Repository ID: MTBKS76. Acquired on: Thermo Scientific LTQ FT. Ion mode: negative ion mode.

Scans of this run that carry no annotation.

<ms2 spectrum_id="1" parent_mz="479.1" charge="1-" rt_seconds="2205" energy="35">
<mzs>433.0</mzs>
<intensities>100</intensities>
</ms2>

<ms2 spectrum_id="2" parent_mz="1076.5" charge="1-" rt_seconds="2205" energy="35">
<mzs>1030.3</mzs>
<intensities>100</intensities>
</ms2>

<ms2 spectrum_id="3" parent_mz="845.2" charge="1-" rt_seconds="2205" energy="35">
<mzs>271.1 300.0 301.0 591.0 609.0 665.0 705.1 713.1 723.1 724.0</mzs>
<intensities>1 6 4 3 3 1 2 2 100 29</intensities>
</ms2>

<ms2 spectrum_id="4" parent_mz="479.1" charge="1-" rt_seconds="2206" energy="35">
<mzs>433.0</mzs>
<intensities>100</intensities>
</ms2>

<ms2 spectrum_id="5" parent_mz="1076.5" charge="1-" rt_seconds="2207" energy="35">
<mzs>1030.2</mzs>
<intensities>100</intensities>
</ms2>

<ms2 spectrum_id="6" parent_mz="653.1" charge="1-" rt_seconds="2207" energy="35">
<mzs>271.1 433.0 434.1</mzs>
<intensities>4 100 5</intensities>
</ms2>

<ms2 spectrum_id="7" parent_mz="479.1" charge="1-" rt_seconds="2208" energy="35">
<mzs>433.0</mzs>
<intensities>100</intensities>
</ms2>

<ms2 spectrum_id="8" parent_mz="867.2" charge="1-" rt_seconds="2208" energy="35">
<mzs>271.0 313.1 433.0 434.1</mzs>
<intensities>14 2 100 1</intensities>
</ms2>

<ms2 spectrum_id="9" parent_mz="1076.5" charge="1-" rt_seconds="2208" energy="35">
<mzs>1030.3</mzs>
<intensities>100</intensities>
</ms2>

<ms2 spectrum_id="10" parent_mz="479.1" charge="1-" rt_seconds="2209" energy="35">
<mzs>433.0</mzs>
<intensities>100</intensities>
</ms2>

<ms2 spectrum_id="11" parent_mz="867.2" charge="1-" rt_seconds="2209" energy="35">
<mzs>271.0 313.1 433.0</mzs>
<intensities>18 1 100</intensities>
</ms2>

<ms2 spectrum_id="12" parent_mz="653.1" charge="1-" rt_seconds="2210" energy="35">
<mzs>271.0 433.0 434.0</mzs>
<intensities>4 100 3</intensities>
</ms2>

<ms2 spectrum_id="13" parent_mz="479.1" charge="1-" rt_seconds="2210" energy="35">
<mzs>433.0</mzs>
<intensities>100</intensities>
</ms2>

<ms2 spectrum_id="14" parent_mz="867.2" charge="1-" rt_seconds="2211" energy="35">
<mzs>271.0 313.1 433.0</mzs>
<intensities>16 2 100</intensities>
</ms2>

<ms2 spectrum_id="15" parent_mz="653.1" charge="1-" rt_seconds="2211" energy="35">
<mzs>271.1 433.0 434.1</mzs>
<intensities>4 100 3</intensities>
</ms2>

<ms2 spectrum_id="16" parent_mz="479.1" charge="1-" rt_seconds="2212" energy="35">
<mzs>433.0</mzs>
<intensities>100</intensities>
</ms2>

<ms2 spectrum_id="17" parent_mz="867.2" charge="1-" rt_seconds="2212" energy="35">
<mzs>271.1 313.1 433.0</mzs>
<intensities>18 3 100</intensities>
</ms2>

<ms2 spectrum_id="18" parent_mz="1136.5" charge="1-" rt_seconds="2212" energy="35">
<mzs>1090.2</mzs>
<intensities>100</intensities>
</ms2>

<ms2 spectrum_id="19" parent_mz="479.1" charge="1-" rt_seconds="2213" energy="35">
<mzs>433.0</mzs>
<intensities>100</intensities>
</ms2>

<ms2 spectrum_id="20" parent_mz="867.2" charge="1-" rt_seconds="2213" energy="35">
<mzs>271.1 313.0 433.0</mzs>
<intensities>16 2 100</intensities>
</ms2>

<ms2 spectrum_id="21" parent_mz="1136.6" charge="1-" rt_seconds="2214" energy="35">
<mzs>1090.3</mzs>
<intensities>100</intensities>
</ms2>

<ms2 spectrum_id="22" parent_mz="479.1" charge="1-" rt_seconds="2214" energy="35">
<mzs>433.0</mzs>
<intensities>100</intensities>
</ms2>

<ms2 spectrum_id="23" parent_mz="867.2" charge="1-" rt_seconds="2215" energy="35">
<mzs>271.0 313.1 433.1</mzs>
<intensities>15 2 100</intensities>
</ms2>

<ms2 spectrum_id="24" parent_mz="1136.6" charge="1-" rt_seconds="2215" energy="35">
<mzs>1090.3</mzs>
<intensities>100</intensities>
</ms2>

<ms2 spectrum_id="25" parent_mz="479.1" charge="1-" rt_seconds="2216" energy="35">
<mzs>433.0</mzs>
<intensities>100</intensities>
</ms2>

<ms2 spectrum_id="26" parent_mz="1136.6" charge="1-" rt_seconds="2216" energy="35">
<mzs>1089.8 1090.4</mzs>
<intensities>8 100</intensities>
</ms2>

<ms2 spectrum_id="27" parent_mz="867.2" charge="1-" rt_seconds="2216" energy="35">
<mzs>271.0 313.1 433.1</mzs>
<intensities>17 2 100</intensities>
</ms2>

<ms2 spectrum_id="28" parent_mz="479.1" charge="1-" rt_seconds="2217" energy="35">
<mzs>433.0</mzs>
<intensities>100</intensities>
</ms2>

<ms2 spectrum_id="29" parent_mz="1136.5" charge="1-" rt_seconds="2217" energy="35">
<mzs>1088.2 1090.2</mzs>
<intensities>1 100</intensities>
</ms2>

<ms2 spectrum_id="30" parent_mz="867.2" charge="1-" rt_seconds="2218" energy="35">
<mzs>271.0 313.0 433.0 668.1 703.1 710.1</mzs>
<intensities>15 2 100 1 1 1</intensities>
</ms2>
